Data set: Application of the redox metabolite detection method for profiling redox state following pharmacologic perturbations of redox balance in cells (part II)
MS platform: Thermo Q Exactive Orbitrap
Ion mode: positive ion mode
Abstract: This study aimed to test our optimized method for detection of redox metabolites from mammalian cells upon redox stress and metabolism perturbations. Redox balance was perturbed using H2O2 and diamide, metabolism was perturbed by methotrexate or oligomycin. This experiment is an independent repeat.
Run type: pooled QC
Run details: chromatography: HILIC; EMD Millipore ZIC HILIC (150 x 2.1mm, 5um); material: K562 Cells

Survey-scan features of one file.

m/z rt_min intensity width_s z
223.954 15.20 3.4e4 24 -
141.051 15.20 3.4e4 42 -
128.082 15.20 3.3e4 68 -
260.997 15.20 3.0e4 13 -
460.269 15.20 2.8e4 9 -
168.946 15.24 3.3e4 35 -
213.185 15.24 3.1e4 24 -
262.143 15.24 2.9e4 11 -
371.315 15.24 2.7e4 22 -
684.202 15.28 6.1e4 451 -
177.091 15.28 4.5e4 28 -
375.937 15.28 3.5e4 11 -
123.080 15.28 2.7e4 11 -
376.892 15.31 7.4e4 193 -
172.097 15.31 4.9e4 300 -
760.218 15.31 3.5e4 28 -
374.903 15.42 6.4e4 263 -
120.972 15.42 3.4e4 20 -
115.123 15.42 3.1e4 18 -
254.994 15.42 3.0e4 11 -
158.081 15.42 2.9e4 11 -
212.106 15.46 5.2e4 15 -
212.084 15.46 5.2e4 48 -
171.100 15.46 4.5e4 35 -
213.094 15.46 4.3e4 212 -
280.162 15.46 4.2e4 74 -
192.138 15.46 3.9e4 35 -
156.102 15.46 3.7e4 9 -
239.128 15.46 3.5e4 55 -
215.157 15.46 3.4e4 9 -
122.006 15.46 3.4e4 31 -
376.060 15.46 3.3e4 22 -
140.082 15.46 3.2e4 37 -
91.054 15.46 3.1e4 24 -
194.154 15.46 2.9e4 31 -
576.410 15.46 2.8e4 9 -
193.095 15.46 2.8e4 11 -
170.129 15.46 2.7e4 15 -
185.117 15.49 3.8e4 26 -
234.918 15.49 3.8e4 35 -
230.175 15.49 3.6e4 50 -
154.990 15.49 3.2e4 9 -
294.227 15.49 3.0e4 11 -
157.097 15.49 3.0e4 24 -
117.139 15.49 2.9e4 9 -
290.269 15.53 4.9e4 280 -
226.097 15.53 3.3e4 22 -
170.117 15.53 3.3e4 18 -
197.154 15.53 3.3e4 48 -
135.080 15.53 3.2e4 24 -
130.086 15.53 3.2e4 9 -
169.086 15.53 3.0e4 33 -
223.180 15.53 2.9e4 42 -
335.907 15.53 2.9e4 9 -
258.922 15.53 2.8e4 9 -
354.910 15.53 2.7e4 18 -
377.926 15.57 3.7e4 26 -
198.112 15.57 3.5e4 64 -
365.206 15.57 3.3e4 13 -
79.021 15.57 3.2e4 11 -
341.270 15.57 3.1e4 28 -
229.235 15.57 3.0e4 18 -
223.980 15.57 3.0e4 42 -
195.138 15.57 2.9e4 13 -
153.091 15.60 4.8e4 558 -
130.933 15.60 3.6e4 50 -
237.169 15.60 3.0e4 22 -
127.087 15.60 2.9e4 20 -
286.212 15.60 2.8e4 15 -
142.086 15.64 4.4e4 197 -
259.956 15.64 4.0e4 96 -
247.165 15.64 3.9e4 46 -
226.159 15.64 3.1e4 20 -
100.076 15.64 3.0e4 13 -
201.160 15.64 3.0e4 15 -
162.076 15.64 2.9e4 20 -
277.179 15.64 2.8e4 22 -
287.221 15.68 4.8e4 223 -
384.403 15.68 3.9e4 46 -
357.282 15.75 3.9e4 44 -
262.143 15.75 3.2e4 24 -
227.200 15.75 3.1e4 18 -
220.919 15.75 2.9e4 24 -
226.904 15.75 2.9e4 13 -
186.149 15.79 3.3e4 18 -
166.097 15.79 2.9e4 13 -
337.934 15.82 3.0e4 11 -
139.018 15.86 6.1e4 15 -
256.983 15.86 5.4e4 153 -
212.105 15.86 5.2e4 11 -
206.943 15.86 3.5e4 24 -
234.918 15.86 3.3e4 33 -
120.972 15.86 3.0e4 15 -
354.910 15.86 2.9e4 15 -
256.165 15.86 2.9e4 13 -
128.071 15.86 2.9e4 48 -
180.102 15.86 2.8e4 20 -
195.983 15.86 2.8e4 9 -
247.226 15.86 2.7e4 15 -
251.047 15.86 2.7e4 11 -
130.086 15.90 4.2e4 55 -
115.123 15.90 4.1e4 57 -
193.134 15.90 3.8e4 112 -
371.315 15.90 3.7e4 11 -
139.087 15.90 3.3e4 20 -
156.138 15.90 3.2e4 55 -
191.128 15.90 3.0e4 28 -
299.949 15.90 3.0e4 28 -
100.076 15.90 2.9e4 9 -
178.131 15.90 2.8e4 28 -
127.087 15.90 2.8e4 24 -
260.997 15.93 4.1e4 175 -
144.175 15.93 4.0e4 15 -
220.925 15.93 3.2e4 11 -
612.181 15.93 3.1e4 22 -
141.051 15.93 3.1e4 13 -
158.118 15.93 3.0e4 22 -
300.910 15.93 2.8e4 18 -
403.305 15.93 2.7e4 11 -
334.873 15.97 2.7e4 11 -
285.182 16.01 3.6e4 22 -
236.113 16.01 3.2e4 48 -
154.990 16.01 2.7e4 26 -
185.154 16.04 3.2e4 70 -
136.931 16.04 2.9e4 15 -
212.164 16.04 2.8e4 13 -
164.067 16.08 6.8e4 250 -
265.179 16.08 4.5e4 228 -
299.949 16.08 3.8e4 112 -
181.979 16.08 3.6e4 46 -
156.138 16.08 3.4e4 33 -
247.226 16.08 3.0e4 9 -
256.933 16.08 2.9e4 18 -
180.102 16.08 2.9e4 20 -
195.088 16.12 6.3e4 547 -
212.106 16.12 4.4e4 15 -
117.091 16.12 3.7e4 55 -
256.263 16.12 3.5e4 22 -
218.139 16.12 3.2e4 11 -
113.964 16.12 3.0e4 9 -
116.107 16.12 3.0e4 20 -
154.098 16.12 3.0e4 26 -
532.384 16.12 2.8e4 11 -
170.129 16.12 2.7e4 9 -
91.054 16.12 2.7e4 39 -
383.217 16.15 4.6e4 114 -
178.123 16.15 4.5e4 191 -
280.162 16.15 4.0e4 140 -
106.086 16.15 3.7e4 33 -
225.196 16.15 3.6e4 24 -
227.175 16.15 3.3e4 48 -
182.190 16.15 2.9e4 24 -
341.270 16.15 2.9e4 31 -
262.143 16.15 2.9e4 9 -
297.960 16.19 1.0e5 261 -
257.967 16.19 6.4e4 254 -
139.018 16.19 5.8e4 26 -
290.269 16.19 4.5e4 162 -
201.973 16.19 3.7e4 59 -
79.021 16.19 3.1e4 22 -
365.207 16.19 3.1e4 18 -
139.075 16.19 3.1e4 37 -
100.076 16.19 3.0e4 13 -
399.250 16.19 3.0e4 48 -
120.972 16.19 2.8e4 28 -
170.118 16.22 4.5e4 18 -
89.060 16.22 4.1e4 123 -
168.946 16.22 3.5e4 94 -
377.926 16.22 3.5e4 72 -
181.979 16.22 3.4e4 9 -
247.165 16.22 3.4e4 13 -
186.149 16.22 3.2e4 20 -
223.954 16.22 3.0e4 11 -
178.131 16.22 2.9e4 9 -
107.070 16.22 2.7e4 13 -
100.024 16.22 2.6e4 24 -
141.051 16.26 3.6e4 39 -
250.051 16.26 3.4e4 24 -
201.160 16.26 3.2e4 26 -
197.154 16.30 3.6e4 20 -
195.983 16.30 3.2e4 9 -
137.082 16.30 2.7e4 26 -
354.910 16.33 3.1e4 15 -
235.154 16.33 2.8e4 11 -
90.091 16.37 4.2e4 66 -
100.039 16.37 3.4e4 24 -
198.128 16.37 3.3e4 13 -
114.066 16.37 3.2e4 35 -
384.402 16.37 3.0e4 13 -
251.070 16.37 2.9e4 18 -
195.138 16.37 2.9e4 18 -
226.097 16.37 2.8e4 11 -
234.134 16.37 2.7e4 9 -
274.944 16.41 8.4e4 219 -
74.060 16.41 3.9e4 18 -
239.128 16.41 3.5e4 28 -
126.055 16.41 2.7e4 9 -
225.196 16.44 4.6e4 48 -
224.164 16.44 4.2e4 129 -
275.940 16.44 3.3e4 28 -
